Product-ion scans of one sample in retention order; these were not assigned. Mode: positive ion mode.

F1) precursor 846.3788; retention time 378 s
# Peak m/z  Int.
245.110  100
670.344  79
234.110  51
244.133  46
229.154  43
693.247  39
230.111  30
595.282  29
843.535  27
583.322  26

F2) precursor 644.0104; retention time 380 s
# Peak m/z  Int.
195.077  100
167.083  65
262.103  30
381.155  27
641.225  24
644.014  22
230.113  17
211.143  17
317.126  17
229.158  17

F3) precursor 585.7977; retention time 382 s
# Peak m/z  Int.
230.114  100
337.225  34
326.207  26
229.154  20
289.157  17
231.117  16
183.149  16
213.087  15
261.160  14
365.218  14

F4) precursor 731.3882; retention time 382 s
# Peak m/z  Int.
245.113  100
229.155  96
583.323  46
536.274  44
437.202  41
584.324  24
537.274  24
455.262  22
263.139  20
440.250  20

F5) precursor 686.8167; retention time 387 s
# Peak m/z  Int.
229.155  100
440.251  29
245.115  23
212.105  16
453.162  13
534.222  10
622.025  9
647.305  9
406.191  8
230.158  8

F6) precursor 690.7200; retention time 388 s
# Peak m/z  Int.
245.114  100
229.155  95
583.322  30
638.349  18
230.157  14
440.249  14
215.139  13
455.266  13
342.180  13
406.198  12

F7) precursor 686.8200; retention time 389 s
# Peak m/z  Int.
229.155  100
440.252  27
212.104  24
230.113  18
622.027  17
534.219  15
453.161  14
230.162  13
244.127  12
245.115  12

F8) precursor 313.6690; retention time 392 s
# Peak m/z  Int.
273.134  100
206.056  35
274.136  21
116.073  17
301.133  15
178.061  8
302.130  5
205.071  5
183.149  4
211.142  4

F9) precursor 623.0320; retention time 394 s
# Peak m/z  Int.
540.005  100
623.031  91
477.990  37
558.016  35
273.134  24
393.970  20
455.987  20
475.993  19
415.971  15
301.130  13

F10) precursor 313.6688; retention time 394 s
# Peak m/z  Int.
273.135  100
206.055  22
301.130  19
274.137  18
116.073  17
178.061  17
217.075  7
136.080  6
207.057  5
156.103  5

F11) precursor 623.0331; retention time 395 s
# Peak m/z  Int.
623.032  100
540.007  84
558.015  33
477.989  32
273.134  19
393.971  19
475.993  16
455.988  15
415.972  12
413.975  11

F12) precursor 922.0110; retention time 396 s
# Peak m/z  Int.
922.011  100
245.115  10
230.114  8
229.152  7
401.198  5
428.218  4
244.130  4
263.139  3
169.134  3
187.110  3

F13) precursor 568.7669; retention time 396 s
# Peak m/z  Int.
186.123  100
284.123  57
397.206  35
312.153  32
201.126  26
369.211  24
214.119  21
169.097  19
230.111  17
141.105  16

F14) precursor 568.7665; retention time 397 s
# Peak m/z  Int.
186.125  100
284.124  68
201.124  41
397.209  35
369.211  23
214.120  23
312.155  23
496.273  20
169.099  16
155.081  14

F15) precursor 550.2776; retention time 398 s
# Peak m/z  Int.
230.114  100
337.224  50
359.159  30
183.149  30
229.155  26
252.135  25
365.219  25
240.171  21
213.088  18
155.081  16

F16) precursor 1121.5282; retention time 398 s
# Peak m/z  Int.
1121.529  100
245.115  14
583.319  10
1104.496  9
230.114  9
594.325  8
344.185  8
229.159  7
440.251  6
337.226  6

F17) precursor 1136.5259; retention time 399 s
# Peak m/z  Int.
1136.525  100
923.410  94
825.440  64
924.411  50
496.276  42
397.204  41
344.182  37
610.321  37
826.442  32
709.391  27

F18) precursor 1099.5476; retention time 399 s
# Peak m/z  Int.
594.323  100
365.217  78
337.220  32
595.327  32
230.112  28
245.113  18
244.130  12
359.160  12
366.228  11
344.179  11

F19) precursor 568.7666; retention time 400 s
# Peak m/z  Int.
186.124  100
284.123  60
397.207  41
201.124  36
312.156  28
214.118  23
369.212  21
169.097  15
187.129  13
496.274  13

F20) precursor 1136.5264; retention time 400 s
# Peak m/z  Int.
1136.526  100
923.411  97
397.206  50
825.437  45
496.276  40
924.426  38
826.444  32
610.323  30
709.377  25
284.125  24

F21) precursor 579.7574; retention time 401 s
# Peak m/z  Int.
186.124  100
229.153  26
169.097  25
177.114  22
133.086  20
201.125  20
284.124  18
312.150  17
215.118  16
187.127  14

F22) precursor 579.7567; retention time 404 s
# Peak m/z  Int.
186.124  100
169.100  14
214.121  13
187.124  12
127.087  8
229.155  8
284.125  7
201.120  7
213.130  6
141.102  6

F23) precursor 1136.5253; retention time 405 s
# Peak m/z  Int.
1136.526  100
923.414  96
825.439  65
397.206  50
924.417  46
496.275  43
826.441  37
610.320  27
1038.550  26
284.124  26

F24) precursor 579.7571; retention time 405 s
# Peak m/z  Int.
186.125  100
214.119  25
169.099  17
284.123  14
229.154  13
133.087  12
177.113  12
397.205  11
141.104  11
208.104  9

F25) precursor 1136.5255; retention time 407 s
# Peak m/z  Int.
923.414  100
1136.529  80
825.434  61
397.208  46
924.420  44
496.277  28
284.125  27
610.318  27
709.390  24
826.436  24

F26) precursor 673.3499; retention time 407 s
# Peak m/z  Int.
673.347  100
245.114  39
545.291  25
133.085  21
462.232  14
656.328  13
215.140  13
227.106  13
343.156  12
628.328  12

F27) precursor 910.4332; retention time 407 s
# Peak m/z  Int.
910.439  100
229.154  15
244.127  15
428.214  7
440.254  6
344.180  5
215.136  5
230.114  5
383.228  4
169.139  4

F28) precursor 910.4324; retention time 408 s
# Peak m/z  Int.
910.432  100
797.350  12
229.155  7
798.352  6
245.119  4
405.208  4
212.104  3
383.235  3
230.111  3
244.135  2

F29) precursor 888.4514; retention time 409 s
# Peak m/z  Int.
383.227  100
229.155  68
359.160  24
384.232  22
286.174  21
155.081  10
337.222  6
230.156  6
365.217  5
506.227  5

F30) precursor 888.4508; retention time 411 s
# Peak m/z  Int.
383.227  100
229.155  63
384.230  25
359.160  21
286.178  18
344.176  12
230.157  11
244.129  11
230.118  7
155.087  7

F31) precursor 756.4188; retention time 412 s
# Peak m/z  Int.
344.181  100
267.134  23
227.104  21
176.038  16
490.160  14
345.183  13
247.075  10
229.120  8
414.207  8
326.171  7

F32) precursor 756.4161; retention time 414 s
# Peak m/z  Int.
344.182  100
176.036  83
201.123  55
247.074  49
490.160  47
264.101  38
219.081  36
375.131  30
472.147  30
227.102  29

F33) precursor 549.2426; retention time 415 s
# Peak m/z  Int.
229.155  100
244.093  28
241.082  23
369.140  21
230.156  19
355.125  15
258.110  15
183.150  13
101.074  12
198.087  9

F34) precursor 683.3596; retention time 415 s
# Peak m/z  Int.
230.114  100
231.115  13
622.034  12
355.187  7
213.089  7
327.188  5
244.131  3
229.155  3
133.061  3
329.186  2

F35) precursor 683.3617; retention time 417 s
# Peak m/z  Int.
230.114  100
213.088  12
355.186  11
231.117  11
622.029  9
133.062  4
244.133  3
327.192  3
329.178  2
356.187  2

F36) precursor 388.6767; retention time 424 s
# Peak m/z  Int.
203.103  100
197.128  66
136.077  49
159.078  22
225.121  20
340.148  12
204.105  11
185.092  10
277.149  8
383.194  7

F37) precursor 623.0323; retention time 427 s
# Peak m/z  Int.
623.033  100
540.005  93
477.988  40
558.016  34
393.968  20
475.992  17
455.986  16
541.009  12
413.976  12
415.970  11

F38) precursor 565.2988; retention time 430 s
# Peak m/z  Int.
230.114  100
193.098  61
221.091  43
226.119  34
468.243  22
339.202  17
446.205  13
213.089  10
194.102  10
186.125  9

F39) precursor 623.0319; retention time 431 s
# Peak m/z  Int.
623.034  100
540.006  99
477.987  44
558.018  35
455.986  22
475.993  21
393.971  21
413.976  14
331.954  13
415.974  13

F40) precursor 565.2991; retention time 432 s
# Peak m/z  Int.
230.114  100
193.096  80
226.120  43
221.092  32
468.245  23
446.202  14
231.119  10
318.143  9
194.103  9
186.125  8

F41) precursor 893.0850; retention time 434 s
# Peak m/z  Int.
274.092  100
292.104  51
230.114  46
204.088  34
317.147  21
245.111  21
574.251  20
316.185  18
344.177  16
167.034  15

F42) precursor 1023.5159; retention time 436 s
# Peak m/z  Int.
1023.513  100
245.113  18
229.152  13
827.435  9
583.332  8
496.270  7
584.322  7
383.188  7
595.348  7
924.525  6

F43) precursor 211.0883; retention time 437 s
# Peak m/z  Int.
211.087  100
169.076  66
193.079  58
170.081  12
194.080  11
167.064  10
192.065  6
185.070  6
166.065  3
168.066  3

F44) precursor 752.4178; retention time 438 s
# Peak m/z  Int.
231.081  100
244.128  89
474.166  89
201.125  59
244.094  51
248.107  43
315.204  39
229.119  39
286.142  33
456.156  32

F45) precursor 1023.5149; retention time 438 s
# Peak m/z  Int.
1023.517  100
245.116  26
827.419  8
583.321  7
496.271  7
229.151  6
369.218  6
246.117  6
528.289  6
383.185  6

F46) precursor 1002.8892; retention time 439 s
# Peak m/z  Int.
383.229  100
384.229  34
627.347  28
474.162  22
229.155  20
628.349  15
587.252  15
244.130  12
344.180  11
472.239  11

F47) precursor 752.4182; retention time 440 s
# Peak m/z  Int.
244.129  100
474.166  97
231.081  87
201.125  53
244.094  50
248.107  45
359.136  40
315.205  40
199.179  40
456.154  39

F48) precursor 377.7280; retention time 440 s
# Peak m/z  Int.
287.212  100
188.143  43
357.275  41
174.127  33
315.206  31
358.283  31
147.077  31
244.132  29
288.213  27
316.211  21

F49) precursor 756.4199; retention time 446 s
# Peak m/z  Int.
231.081  100
201.126  59
474.166  56
457.141  44
298.105  42
286.139  41
244.093  36
129.105  36
229.117  33
229.153  31

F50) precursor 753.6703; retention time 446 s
# Peak m/z  Int.
231.079  100
474.164  73
201.122  44
244.094  40
248.108  39
229.119  36
200.103  34
359.138  31
315.132  30
456.151  28

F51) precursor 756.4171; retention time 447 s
# Peak m/z  Int.
231.080  100
201.125  58
474.166  54
229.120  49
475.163  38
229.153  36
199.180  32
248.105  31
284.161  26
244.089  26

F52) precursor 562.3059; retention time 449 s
# Peak m/z  Int.
229.155  100
227.102  33
295.165  27
199.108  26
217.133  25
245.128  25
344.182  23
455.264  22
118.087  21
358.214  19

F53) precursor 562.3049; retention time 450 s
# Peak m/z  Int.
229.155  100
227.105  50
344.183  34
199.105  32
295.167  30
229.118  28
230.159  17
486.275  16
245.129  15
358.217  14

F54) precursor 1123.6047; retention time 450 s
# Peak m/z  Int.
539.286  100
652.368  98
344.180  97
583.323  77
295.166  68
540.288  58
392.217  47
780.432  46
511.292  39
653.376  35

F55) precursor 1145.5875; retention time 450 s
# Peak m/z  Int.
1145.599  100
229.153  14
583.316  6
245.119  5
344.191  4
1143.570  4
203.107  4
578.266  4
173.087  4
215.063  4

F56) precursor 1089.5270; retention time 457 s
# Peak m/z  Int.
376.185  100
601.262  73
714.341  46
454.197  45
261.121  45
233.132  38
602.273  25
344.184  22
229.154  19
227.103  17

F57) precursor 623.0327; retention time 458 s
# Peak m/z  Int.
623.032  100
540.006  97
558.016  36
477.989  36
393.968  25
475.995  21
455.986  18
413.976  14
415.972  13
541.008  11

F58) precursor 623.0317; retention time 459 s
# Peak m/z  Int.
540.006  100
623.032  89
477.989  38
558.016  34
393.969  23
455.988  23
475.993  21
413.977  15
331.954  13
541.007  12

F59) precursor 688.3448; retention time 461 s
# Peak m/z  Int.
335.148  100
183.149  61
211.145  56
363.146  55
268.072  31
336.154  26
229.154  17
364.146  13
326.205  10
116.071  9

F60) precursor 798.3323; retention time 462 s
# Peak m/z  Int.
798.335  100
459.183  22
574.209  13
460.184  11
711.292  9
409.244  7
229.149  7
795.355  7
528.209  6
244.135  5

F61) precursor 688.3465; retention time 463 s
# Peak m/z  Int.
335.149  100
183.148  52
211.145  49
363.146  42
268.071  41
229.153  20
336.156  19
326.207  17
364.146  13
269.077  7

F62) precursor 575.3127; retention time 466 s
# Peak m/z  Int.
215.140  100
270.144  26
308.193  17
409.246  10
216.141  9
316.187  9
537.298  9
226.155  8
391.231  7
253.117  7

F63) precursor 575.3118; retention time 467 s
# Peak m/z  Int.
215.140  100
270.145  18
308.199  15
226.155  13
409.241  10
537.304  9
316.189  8
211.145  7
216.144  7
253.114  6

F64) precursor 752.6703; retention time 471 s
# Peak m/z  Int.
231.081  100
474.158  62
244.095  47
201.125  40
229.120  37
707.343  35
587.250  29
147.116  26
200.104  26
456.161  25

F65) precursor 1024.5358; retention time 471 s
# Peak m/z  Int.
539.289  100
245.113  76
392.219  67
295.167  52
652.368  44
583.320  41
653.370  37
373.170  34
511.286  28
540.288  21

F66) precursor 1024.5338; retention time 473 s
# Peak m/z  Int.
539.287  100
295.164  79
245.115  68
392.220  62
583.320  58
511.295  58
652.372  56
540.288  25
373.171  21
653.374  21

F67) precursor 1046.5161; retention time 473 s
# Peak m/z  Int.
1046.516  100
245.116  4
229.156  4
530.252  3
324.224  3
550.235  3
560.262  3
1042.480  3
698.324  3
244.129  3

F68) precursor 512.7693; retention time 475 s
# Peak m/z  Int.
245.113  100
295.163  30
217.130  23
147.080  22
353.249  22
266.131  21
342.175  17
455.267  14
199.107  13
335.230  13

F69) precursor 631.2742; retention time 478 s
# Peak m/z  Int.
229.098  100
230.099  22
184.076  18
258.110  16
229.154  14
185.079  14
241.083  11
255.146  7
276.123  6
244.128  6

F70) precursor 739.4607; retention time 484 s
# Peak m/z  Int.
247.076  100
360.157  73
332.166  72
176.038  52
219.080  30
333.167  29
129.107  21
218.152  17
478.302  17
361.160  17

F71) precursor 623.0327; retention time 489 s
# Peak m/z  Int.
540.006  100
623.032  99
558.017  39
477.990  33
475.994  23
393.970  22
455.987  19
541.012  15
413.975  14
415.973  14

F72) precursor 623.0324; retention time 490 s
# Peak m/z  Int.
540.006  100
623.033  92
477.991  39
558.016  35
393.971  26
475.993  22
455.987  18
413.976  17
541.010  14
415.972  14

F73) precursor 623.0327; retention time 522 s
# Peak m/z  Int.
540.006  100
623.032  91
477.989  36
558.016  35
393.970  28
475.994  27
455.988  23
413.977  17
415.972  14
541.011  12

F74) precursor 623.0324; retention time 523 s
# Peak m/z  Int.
540.007  100
623.033  97
477.989  47
558.017  41
455.987  25
475.994  24
393.970  24
415.973  15
413.976  14
541.012  13

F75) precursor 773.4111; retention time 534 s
# Peak m/z  Int.
229.155  100
352.190  33
396.213  27
414.226  17
370.202  16
267.169  14
230.157  13
184.074  12
269.151  11
211.137  11

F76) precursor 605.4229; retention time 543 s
# Peak m/z  Int.
605.422  100
389.144  3
331.218  3
166.080  3
475.233  2
139.057  2
263.176  2
136.061  2
279.014  2
116.077  2

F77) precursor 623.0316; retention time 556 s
# Peak m/z  Int.
623.030  100
540.006  92
477.989  40
558.016  32
393.970  20
475.993  18
455.987  15
413.975  14
541.006  13
415.971  11

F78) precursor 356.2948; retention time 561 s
# Peak m/z  Int.
119.052  100
133.068  70
115.059  68
149.063  64
161.101  57
99.027  56
213.159  55
101.045  48
147.084  45
191.105  43

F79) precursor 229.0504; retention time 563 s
# Peak m/z  Int.
183.092  100
184.094  12
189.112  7
142.068  6
148.086  5
182.088  4
184.064  3
203.093  3
149.088  3
129.078  3

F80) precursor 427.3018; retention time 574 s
# Peak m/z  Int.
425.287  100
427.299  77
171.019  8
324.324  7
189.018  5
221.047  5
297.159  4
225.004  4
301.142  4
197.120  4

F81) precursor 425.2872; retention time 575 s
# Peak m/z  Int.
425.287  100
423.236  4
364.171  3
307.164  3
235.135  3
362.169  3
149.056  3
243.140  3
119.054  3
134.104  3

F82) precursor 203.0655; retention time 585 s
# Peak m/z  Int.
203.064  100
188.043  26
186.048  11
159.091  11
163.034  10
145.076  8
120.087  7
134.069  7
160.096  6
190.038  6

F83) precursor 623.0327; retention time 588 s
# Peak m/z  Int.
540.005  100
623.031  94
477.988  39
558.015  32
393.971  24
475.993  22
455.987  19
413.976  15
415.972  13
331.952  12

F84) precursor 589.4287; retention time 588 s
# Peak m/z  Int.
589.426  100
587.547  57
587.471  3
558.030  2
306.044  2
285.085  1

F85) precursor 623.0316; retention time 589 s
# Peak m/z  Int.
540.007  100
623.031  91
477.990  36
558.015  30
393.971  20
455.989  20
475.994  19
415.971  15
413.977  14
541.009  13

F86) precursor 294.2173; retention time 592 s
# Peak m/z  Int.
249.160  100
294.219  50
137.073  29
221.165  28
247.144  21
125.075  10
136.121  10
165.106  9
237.120  9
183.052  9

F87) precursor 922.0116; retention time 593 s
# Peak m/z  Int.
922.007  100
789.982  7
163.073  4
401.193  4
355.069  3
904.601  3

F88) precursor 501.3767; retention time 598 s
# Peak m/z  Int.
501.376  100
461.269  16
335.246  6
174.967  5
485.295  5
499.368  4
196.077  4
317.192  4
118.089  4
334.251  4

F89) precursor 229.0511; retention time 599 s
# Peak m/z  Int.
183.092  100
189.115  17
156.104  8
176.085  8
184.093  7
156.123  6
160.096  6
131.062  6
132.080  5
109.078  5

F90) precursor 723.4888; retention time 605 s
# Peak m/z  Int.
685.436  100
495.266  39
607.389  28
551.327  27
686.434  25
552.335  10
663.453  9
439.199  9
496.266  8
608.388  6

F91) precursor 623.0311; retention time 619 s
# Peak m/z  Int.
623.031  100
540.007  89
477.989  43
558.017  36
475.994  20
455.990  17
393.971  17
415.970  14
413.977  13
541.009  12

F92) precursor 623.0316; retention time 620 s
# Peak m/z  Int.
623.032  100
540.006  92
477.988  46
558.016  34
475.992  29
455.986  22
393.970  20
413.974  14
331.951  13
415.971  13

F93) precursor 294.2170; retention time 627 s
# Peak m/z  Int.
249.159  100
221.163  50
294.216  42
125.073  35
137.074  22
222.164  18
247.143  17
250.164  16
193.133  12
219.151  11

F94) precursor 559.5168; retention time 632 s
# Peak m/z  Int.
559.514  100
287.148  3
197.129  3
249.142  3
140.089  2
309.133  2
275.115  2
153.091  2
277.144  2
157.099  2

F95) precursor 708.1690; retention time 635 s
# Peak m/z  Int.
708.170  100
301.058  35
357.067  34
355.071  23
359.061  22
361.029  20
225.066  13
356.069  11
358.073  11
167.059  10

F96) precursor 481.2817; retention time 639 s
# Peak m/z  Int.
481.282  100
434.202  13
479.280  9
237.097  8
436.265  8
113.072  6
248.170  6
246.114  5
123.007  5
219.113  5

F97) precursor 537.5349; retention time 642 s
# Peak m/z  Int.
282.278  100
283.284  16
299.305  13
281.296  12
300.307  3
311.292  3
284.288  2

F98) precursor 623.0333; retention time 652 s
# Peak m/z  Int.
623.032  100
540.005  97
477.987  40
558.015  31
393.972  19
455.987  17
475.994  14
415.974  11
541.016  11
413.979  11

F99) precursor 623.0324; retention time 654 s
# Peak m/z  Int.
623.034  100
540.005  94
477.990  41
393.968  36
558.014  30
455.988  22
415.974  20
413.976  19
475.997  18
331.948  15

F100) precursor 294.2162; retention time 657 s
# Peak m/z  Int.
249.160  100
294.216  48
247.143  33
250.164  29
137.071  28
221.163  22
125.074  16
237.120  15
134.099  14
249.133  13

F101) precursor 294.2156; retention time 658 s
# Peak m/z  Int.
249.161  100
221.162  36
125.073  33
294.216  27
137.072  25
248.149  22
247.139  21
292.205  14
193.134  13
148.110  11

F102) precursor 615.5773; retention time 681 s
# Peak m/z  Int.
615.577  100
396.183  5
196.106  5
427.160  4

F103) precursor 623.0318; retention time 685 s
# Peak m/z  Int.
540.004  100
623.035  85
393.976  36
477.987  35
351.963  23
331.951  22
558.018  21
415.975  18
541.004  13
395.970  12

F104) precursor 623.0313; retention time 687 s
# Peak m/z  Int.
623.033  100
540.008  56
477.987  41
351.967  20
558.030  19
455.988  17
540.999  15
393.976  14
269.933  14
413.969  14

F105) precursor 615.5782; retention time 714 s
# Peak m/z  Int.
615.580  100
156.959  5
555.525  5

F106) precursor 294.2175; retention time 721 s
# Peak m/z  Int.
249.160  100
294.217  39
247.147  35
250.164  26
221.165  26
137.072  25
292.210  17
125.072  15
248.143  15
193.133  12

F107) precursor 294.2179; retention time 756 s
# Peak m/z  Int.
249.161  100
221.165  58
294.221  32
250.162  28
125.074  23
247.143  18
162.093  18
137.070  17
193.135  15
136.114  11

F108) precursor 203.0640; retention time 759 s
# Peak m/z  Int.
203.064  100
140.111  11
158.119  10
161.096  7
137.079  5
164.034  5
177.119  5
147.099  5

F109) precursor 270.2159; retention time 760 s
# Peak m/z  Int.
225.161  100
226.146  62
168.104  35
140.106  31
169.085  30
167.120  28
270.220  18
207.149  16
224.124  15
179.118  11

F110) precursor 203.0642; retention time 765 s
# Peak m/z  Int.
203.066  100
158.119  19
169.079  12
186.102  8
188.043  7
112.053  6
156.105  6
98.973  5
149.989  5
121.967  5

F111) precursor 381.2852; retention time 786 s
# Peak m/z  Int.
381.285  100
336.225  81
291.171  80
234.114  44
237.121  27
126.091  21
236.127  20
112.079  19
336.185  17
225.160  17

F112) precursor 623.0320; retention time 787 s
# Peak m/z  Int.
540.006  100
623.031  98
477.987  36
558.017  33
393.971  25
475.995  19
455.989  17
415.967  15
331.953  14
413.977  13

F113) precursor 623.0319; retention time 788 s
# Peak m/z  Int.
540.006  100
623.033  90
558.016  38
477.990  37
475.993  26
455.987  23
393.971  21
415.973  17
413.976  15
331.954  14

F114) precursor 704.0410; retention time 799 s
# Peak m/z  Int.
644.011  100
622.022  17
644.999  17
120.082  9
376.056  8
172.116  7
502.229  7
244.125  7
394.086  6
602.025  6

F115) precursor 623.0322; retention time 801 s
# Peak m/z  Int.
623.032  100
540.005  96
477.989  37
558.016  30
475.993  22
393.971  21
455.988  17
415.972  14
413.975  14
541.009  12

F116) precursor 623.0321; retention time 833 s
# Peak m/z  Int.
540.005  100
623.032  94
477.988  34
558.017  31
393.969  23
475.994  19
455.986  16
415.970  15
413.975  13
541.007  13

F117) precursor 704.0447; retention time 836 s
# Peak m/z  Int.
644.014  100
645.025  16
622.032  12
646.035  10
623.040  6
226.118  5
390.141  4
167.025  4
231.103  4
250.088  4

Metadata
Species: Cutibacterium acnes
Mass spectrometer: maXis
Preparation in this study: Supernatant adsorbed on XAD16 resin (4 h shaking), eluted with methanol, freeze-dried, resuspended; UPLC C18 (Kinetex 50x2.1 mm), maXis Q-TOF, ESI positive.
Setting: anaerobic culture
Material: culture supernatant XAD16 extract
Treatment: monoculture
Medium: BHI liquid medium
Method: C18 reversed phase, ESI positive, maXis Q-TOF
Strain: KPA171202
Title: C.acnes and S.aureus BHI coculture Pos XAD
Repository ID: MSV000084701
